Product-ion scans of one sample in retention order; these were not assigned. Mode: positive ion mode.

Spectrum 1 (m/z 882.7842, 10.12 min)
m/e	I(rel) (%)
311.2405	8
339.2900	16
535.4725	15
537.4869	100
547.4678	8
559.4709	90
561.4899	12
573.4869	76
583.4716	28
597.4871	9
609.4816	26
611.5068	8
613.5164	91
623.4993	25
627.5308	33
637.5148	8
864.8214	14
865.7241	55

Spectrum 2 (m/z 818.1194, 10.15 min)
m/e	I(rel) (%)
235.2043	3
299.2524	3
313.2701	4
495.4312	7
519.4409	20
521.4482	4
523.4725	5
535.4630	4
545.4547	14
547.4705	33
549.4850	100
551.4899	6
573.4813	24
573.5120	5
575.5079	10
603.5267	5
633.5931	5
677.5581	6

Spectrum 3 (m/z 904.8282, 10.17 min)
m/e	I(rel) (%)
74.0989	1
88.1135	18
102.1288	8
577.5214	1
591.5306	4
603.5294	10
604.5355	1
605.5306	2
617.5483	1
904.8232	100

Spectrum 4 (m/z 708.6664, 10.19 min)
m/e	I(rel) (%)
109.1015	2
123.1168	2
135.1164	3
149.1329	4
163.1483	4
189.1610	3
191.1776	2
203.1808	3
205.1907	2
217.1940	4
257.2255	3
259.2430	3
271.2416	3
285.2613	3
327.3020	4
409.3815	20
691.6313	10
708.6595	100

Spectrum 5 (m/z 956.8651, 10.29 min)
m/e	I(rel) (%)
88.1134	5
102.1282	23
563.5151	1
591.5372	1
603.5319	3
627.5330	1
649.5215	2
673.5135	1
948.7903	1
956.8564	100

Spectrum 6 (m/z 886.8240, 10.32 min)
m/e	I(rel) (%)
339.2888	10
535.4706	8
549.4860	14
561.4858	18
563.5015	47
575.5013	31
587.5011	100
589.5166	76
601.5173	54
603.5327	36
613.5154	7
615.5323	39
627.5321	16
629.5477	10
641.5479	8
851.7454	8
868.8427	6
869.7569	38

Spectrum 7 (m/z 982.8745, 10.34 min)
m/e	I(rel) (%)
88.1134	2
102.1285	14
283.0511	1
355.0716	2
575.5005	1
576.5017	1
576.5192	1
577.5018	1
591.5137	2
591.5422	1
603.5136	1
603.5430	1
603.5556	1
604.5433	2
631.5563	1
848.8005	1
881.7306	1
982.8670	100

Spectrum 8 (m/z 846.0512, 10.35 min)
m/e	I(rel) (%)
265.2507	9
285.2416	4
521.4469	11
523.4686	31
545.4849	7
547.4649	69
549.4767	13
551.5175	7
563.5080	12
573.4888	27
575.4692	5
575.5001	67
576.4964	10
576.5353	7
577.5167	100
601.5121	6
601.5309	14
603.5388	34

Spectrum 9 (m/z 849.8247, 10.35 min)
m/e	I(rel) (%)
265.2530	5
266.2560	3
313.2737	4
339.2894	4
524.4750	4
548.4744	3
549.4845	78
550.4881	100
551.4982	7
552.5093	6
575.5010	42
576.5040	60
577.5155	50
578.5187	72
603.5324	41
604.5356	65
832.7453	20
847.0577	5

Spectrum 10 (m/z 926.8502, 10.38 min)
m/e	I(rel) (%)
339.2887	17
340.2919	15
575.4932	8
601.5150	29
602.5212	68
603.5270	100
604.5358	74
605.5390	74
625.5164	16
626.5206	51
627.5260	78
628.5345	28
629.5388	33
655.5562	9
656.5650	9
657.5710	12
891.7696	12
909.7789	83

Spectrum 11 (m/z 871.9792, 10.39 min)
m/e	I(rel) (%)
285.2333	7
547.4739	7
549.4807	26
551.4929	5
564.5121	4
573.4870	69
575.5070	11
576.5322	6
577.5115	8
599.4812	8
601.5177	11
602.5349	5
603.5321	100
604.5267	4
627.5217	4
629.5391	5
853.7441	5
855.7447	8

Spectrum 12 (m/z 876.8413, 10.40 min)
m/e	I(rel) (%)
340.2928	9
549.4849	6
550.4906	14
551.4933	14
575.5017	53
576.5045	99
577.5073	100
578.5195	38
579.5229	39
601.5181	7
602.5217	23
603.5292	51
604.5357	77
605.5386	83
630.5526	7
631.5576	10
859.7650	32
873.9891	6

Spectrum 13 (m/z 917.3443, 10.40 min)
m/e	I(rel) (%)
611.8787	10
612.8850	85
613.8923	60
614.8948	7
917.3440	100

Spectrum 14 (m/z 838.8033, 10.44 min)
m/e	I(rel) (%)
537.4838	38
538.4905	84
539.4933	83
549.4876	10
550.4888	29
551.4941	33
552.5057	13
553.5073	15
563.4983	27
564.5073	87
565.5102	100
566.5225	16
567.5245	17
577.5148	18
578.5208	64
579.5251	79
592.5342	13
593.5347	25

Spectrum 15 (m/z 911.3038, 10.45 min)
m/e	I(rel) (%)
550.4857	7
575.5034	10
576.5074	11
601.5132	17
602.5172	16
603.5351	22
604.5294	20
607.8571	16
608.8578	17
609.8724	11
610.8770	6
611.8705	7
628.5265	6
629.5328	6
630.5519	12
884.7867	8
901.7935	6
911.2984	100

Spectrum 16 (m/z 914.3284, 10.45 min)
m/e	I(rel) (%)
589.5167	26
590.5212	41
591.5248	23
603.5312	21
604.5359	27
605.5408	11
609.8623	22
610.8735	28
611.8737	21
612.8848	11
613.5153	9
614.5209	29
615.5261	31
628.5388	10
632.6322	14
896.7729	11
897.7816	16
914.3232	100

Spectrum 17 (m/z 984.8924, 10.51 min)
m/e	I(rel) (%)
88.1128	6
102.1287	11
577.5290	1
591.5203	1
984.8865	100

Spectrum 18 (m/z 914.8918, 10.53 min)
m/e	I(rel) (%)
339.2884	6
563.5017	13
577.5169	12
589.5175	30
591.5336	28
601.5178	8
603.5334	56
615.5329	100
617.5486	14
627.5321	9
629.5496	25
641.5472	10
643.5609	5
655.5623	8
879.7733	7
896.8816	3
897.7892	30

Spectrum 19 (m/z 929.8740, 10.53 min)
m/e	I(rel) (%)
271.2411	4
272.2453	4
289.2513	5
290.2559	8
339.2871	8
340.2931	10
341.2953	7
603.5321	18
604.5362	64
605.5397	100
606.5427	73
627.5318	7
628.5364	25
629.5409	50
630.5447	45
894.7886	7
912.7979	38
926.8425	3

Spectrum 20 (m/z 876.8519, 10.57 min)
m/e	I(rel) (%)
265.2523	6
339.2896	3
549.4864	5
575.5020	9
577.5157	100
579.0948	4
603.5312	71
605.5450	12
631.5645	3
859.7733	14
874.0016	3

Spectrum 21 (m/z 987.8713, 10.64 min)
m/e	I(rel) (%)
88.1134	3
102.1286	100
103.0879	3
103.1319	11

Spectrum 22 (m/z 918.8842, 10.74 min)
m/e	I(rel) (%)
590.5195	11
591.5286	20
592.5352	29
593.5402	27
603.5295	16
604.5365	44
605.5409	48
617.5456	33
618.5524	92
619.5556	100
629.5506	6
630.5521	23
631.5551	30
632.5645	11
633.5695	14
644.5637	8
645.5679	9
901.8109	23

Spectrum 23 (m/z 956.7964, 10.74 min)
m/e	I(rel) (%)
340.2915	11
578.5196	19
579.5231	16
603.5320	29
604.5349	64
605.5388	61
628.5352	18
629.5409	23
630.5518	18
631.5596	35
632.5660	55
633.5696	57
655.5610	33
656.5656	83
657.5686	90
683.5865	13
921.8154	22
939.8249	100

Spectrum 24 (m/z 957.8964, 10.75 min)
m/e	I(rel) (%)
578.5191	12
579.5251	15
603.5258	12
604.5378	41
605.5406	62
606.5434	41
629.5394	17
630.5471	20
631.5559	23
632.5660	39
633.5709	55
634.5742	42
655.5623	10
656.5681	48
657.5716	97
658.5747	83
922.8179	19
940.8298	100

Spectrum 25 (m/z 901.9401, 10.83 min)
m/e	I(rel) (%)
339.2865	6
576.5140	8
577.5218	28
578.5244	35
579.5417	7
591.5289	5
601.5176	32
602.5214	66
603.5327	100
604.5412	49
605.5577	4
628.5350	6
629.5662	4
630.5551	7
866.7521	4
884.7751	18
884.8224	5
885.7975	5

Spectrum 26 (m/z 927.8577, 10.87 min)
m/e	I(rel) (%)
271.2418	4
289.2512	6
290.2540	3
339.2904	12
340.2940	6
576.5040	4
577.5161	5
602.5260	4
603.5317	59
604.5354	100
605.5469	4
627.5323	30
628.5362	56
629.5498	9
630.5503	9
655.5609	3
892.7902	4
910.7840	24

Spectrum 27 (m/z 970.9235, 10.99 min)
m/e	I(rel) (%)
591.5350	28
603.5350	14
615.5353	18
617.5538	17
619.5663	39
629.5506	13
643.5664	27
645.5806	28
655.5671	20
657.5815	17
659.5967	16
669.5813	13
671.5978	100
673.6146	20
683.5982	34
685.6121	19
935.8391	15
953.8549	58

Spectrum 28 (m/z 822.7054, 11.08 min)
m/e	I(rel) (%)
369.3505	100
523.4736	26
549.4901	32
550.4778	4
551.5095	7
577.5150	25
579.5466	5
805.6847	8

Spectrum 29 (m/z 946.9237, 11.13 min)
m/e	I(rel) (%)
549.4854	12
563.5013	40
577.5168	30
591.5322	38
603.5332	24
605.5475	10
619.5630	29
631.5638	18
633.5786	14
645.5788	15
647.5933	100
659.5951	41
661.6107	16
673.6108	40
675.6266	18
687.6265	29
701.6409	9
929.8535	12

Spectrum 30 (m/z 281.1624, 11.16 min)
m/e	I(rel) (%)
121.0290	4
123.0328	4
149.0235	58
150.0266	86
151.0285	100
206.0913	8
207.0914	20
281.1649	25

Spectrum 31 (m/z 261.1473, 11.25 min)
m/e	I(rel) (%)
98.9779	100
99.9780	12
141.0037	43
142.0330	22
158.9869	84

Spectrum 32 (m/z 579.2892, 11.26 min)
m/e	I(rel) (%)
301.1391	100
579.2936	19

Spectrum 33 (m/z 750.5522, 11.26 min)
m/e	I(rel) (%)
88.1135	8
149.1408	1
175.1457	1
287.2736	1
288.2769	1
364.3253	1
367.3335	1
368.3331	2
369.3528	6
370.3512	13
371.3618	6
715.6609	2
732.4835	2
732.6763	1
733.6717	7
733.7000	3
733.7313	1
750.5562	100

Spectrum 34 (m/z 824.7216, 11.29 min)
m/e	I(rel) (%)
369.3497	100
551.4966	12
807.6962	3
824.7224	92

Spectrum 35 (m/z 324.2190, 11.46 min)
m/e	I(rel) (%)
86.0976	2
102.1313	6
149.0231	53
150.0448	3
205.0858	41
223.1147	13
223.1393	16
240.1301	5
264.1716	3
265.1383	5
266.1459	3
279.1555	61
282.1888	8
324.2180	100

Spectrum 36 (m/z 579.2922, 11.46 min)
m/e	I(rel) (%)
301.1403	100
579.2925	18

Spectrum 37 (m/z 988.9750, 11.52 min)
m/e	I(rel) (%)
265.2526	3
575.5032	5
577.5179	50
603.5331	62
605.5483	22
631.5656	5
633.5807	3
661.6130	11
687.6279	20
689.6418	100
715.6583	48
717.6738	9
971.9011	15
985.7678	4

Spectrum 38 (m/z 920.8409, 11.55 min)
m/e	I(rel) (%)
369.3526	9
621.5582	100
623.5712	8
649.5927	25
920.8428	98

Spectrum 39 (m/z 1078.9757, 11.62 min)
m/e	I(rel) (%)
339.2880	1
655.5612	1
667.5565	2
667.5867	1
681.5936	2
693.5779	1
701.6412	5
703.6615	1
715.6564	6
729.6599	1
729.6876	1
755.6824	1
779.6832	4
993.8796	11
1020.8949	10
1043.9404	1
1061.9410	7
1078.9674	100

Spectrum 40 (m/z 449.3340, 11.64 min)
m/e	I(rel) (%)
59.0629	48
232.9842	4
366.1937	3
366.2315	3
449.3389	100

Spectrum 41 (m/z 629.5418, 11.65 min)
m/e	I(rel) (%)
121.0992	2
281.0500	1
384.3123	1
412.3446	3
430.0942	2
446.1129	3
551.2974	3
569.2859	4
629.5437	100

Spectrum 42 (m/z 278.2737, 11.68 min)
m/e	I(rel) (%)
98.9757	26
149.0235	100
158.0123	70
205.0866	29
218.0453	5
218.0700	10

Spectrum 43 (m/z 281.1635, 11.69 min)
m/e	I(rel) (%)
121.0286	3
122.0316	3
149.0231	57
150.0264	80
151.0284	100
205.0845	4
206.0888	7
207.0915	18
281.1655	24

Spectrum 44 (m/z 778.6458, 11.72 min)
m/e	I(rel) (%)
161.1307	3
221.0484	4
369.3510	57
370.3543	100
371.3559	45
473.3282	7
743.5991	6
743.6302	11
761.7106	15

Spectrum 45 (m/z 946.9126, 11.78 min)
m/e	I(rel) (%)
603.5321	12
621.6155	4
647.6309	100
673.6483	8
675.6621	6
929.8879	9
946.9074	75

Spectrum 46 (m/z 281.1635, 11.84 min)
m/e	I(rel) (%)
121.0301	4
122.0317	4
149.0235	59
150.0269	90
151.0283	100
205.0863	4
206.0888	9
207.0921	19
281.1672	26

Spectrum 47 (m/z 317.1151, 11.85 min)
m/e	I(rel) (%)
83.0899	1
88.1138	9
89.1154	3
102.0892	1
102.0999	1
256.9738	1
282.2583	3
300.1854	12
317.1136	100

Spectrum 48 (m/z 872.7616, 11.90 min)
m/e	I(rel) (%)
289.2499	1
339.3029	2
547.4895	1
549.4875	8
571.6697	1
573.4918	18
575.4964	8
599.5050	2
601.5140	6
602.5004	1
603.5330	19
627.5300	2
812.5182	2
855.7242	1
855.7412	3
855.8002	1
872.7642	100

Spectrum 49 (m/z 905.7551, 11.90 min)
m/e	I(rel) (%)
577.5335	8
578.5174	12
603.5319	20
604.5346	56
605.5406	86
606.5470	100
623.4983	5
631.5486	4
631.5773	7
632.5485	4
632.5735	9
888.8132	5

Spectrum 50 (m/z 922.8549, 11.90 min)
m/e	I(rel) (%)
369.3531	6
621.5533	4
623.5736	95
649.5879	43
922.8551	100

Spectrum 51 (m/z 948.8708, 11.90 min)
m/e	I(rel) (%)
369.3521	5
623.5762	4
649.5893	100
948.8665	82

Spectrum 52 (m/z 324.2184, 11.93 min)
m/e	I(rel) (%)
59.0521	2
88.1156	2
102.1270	3
111.0916	3
149.0234	60
205.0835	19
223.1040	8
237.1249	4
279.1561	58
282.1471	2
282.1894	4
289.2018	3
307.2550	4
324.2157	100

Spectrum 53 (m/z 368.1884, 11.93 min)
m/e	I(rel) (%)
88.1132	100
89.1169	40
90.1190	8
323.3114	4
351.2334	5

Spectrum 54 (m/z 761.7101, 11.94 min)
m/e	I(rel) (%)
124.9995	1
184.0736	23
185.0786	4
301.2897	2
355.3344	1
367.3359	6
369.3530	15
393.3757	2
473.4323	7
501.4546	1
539.4794	1
553.4847	2
607.5439	1
621.5534	3
635.5699	3
649.5950	1
759.1509	2
761.7126	100

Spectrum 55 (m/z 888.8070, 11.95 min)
m/e	I(rel) (%)
251.2381	6
563.4922	8
575.4949	7
577.4988	4
589.5146	100
589.5648	4
591.5289	6
603.5062	4
603.5325	69
615.5268	8
871.7741	18
871.8930	4
881.7358	11
881.7646	6
885.9923	3

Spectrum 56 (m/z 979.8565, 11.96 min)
m/e	I(rel) (%)
429.0794	3
565.5162	17
566.5168	19
579.5318	10
580.5237	5
580.5485	6
594.5486	7
649.6202	3
663.6248	3
677.6392	12
678.6428	24
691.6529	14
692.6536	28
697.5895	10
705.6716	11
706.6776	41
976.7993	3
979.8454	100

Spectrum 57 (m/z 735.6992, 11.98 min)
m/e	I(rel) (%)
147.1206	1
184.0716	3
215.1792	1
229.1920	1
233.2266	1
259.2418	2
287.2673	2
331.3383	1
367.3524	4
369.3516	27
447.4230	5
459.4225	2
501.4667	2
527.4727	2
567.5270	1
595.5546	2
623.5832	2
735.7007	100

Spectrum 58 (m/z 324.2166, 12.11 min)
m/e	I(rel) (%)
86.0969	2
102.1277	2
124.0472	2
149.0222	42
181.0547	3
195.1179	5
205.0839	25
222.1235	2
223.1038	6
241.1180	6
241.1607	3
264.0150	3
265.1675	3
279.1586	51
282.1480	4
282.1770	4
324.2140	100

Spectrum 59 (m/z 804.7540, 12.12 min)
m/e	I(rel) (%)
147.1161	3
161.1291	3
367.3329	4
369.3497	100
413.2672	41
414.2659	27
787.7513	9
804.7500	60

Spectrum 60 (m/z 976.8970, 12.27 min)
m/e	I(rel) (%)
369.3514	2
621.5577	5
623.5753	2
649.5872	60
651.6062	2
677.6218	28
959.8624	2
976.8981	100

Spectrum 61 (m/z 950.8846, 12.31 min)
m/e	I(rel) (%)
367.3322	6
369.3476	8
565.5151	4
603.5375	10
621.5717	4
623.5721	30
627.5303	10
649.5891	90
651.5518	8
651.6085	100
677.6262	7
933.7695	6
933.7995	4

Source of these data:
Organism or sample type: Homo sapiens
Run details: treatment: oleic acid 200 uM; genotype: non-targeting shRNA control; time: 24 h; material: cultured hepatoma cells; strain: HuH-7 Lok; medium: delipidated serum DMEM; method: positive mode QTOF lipidomics
Data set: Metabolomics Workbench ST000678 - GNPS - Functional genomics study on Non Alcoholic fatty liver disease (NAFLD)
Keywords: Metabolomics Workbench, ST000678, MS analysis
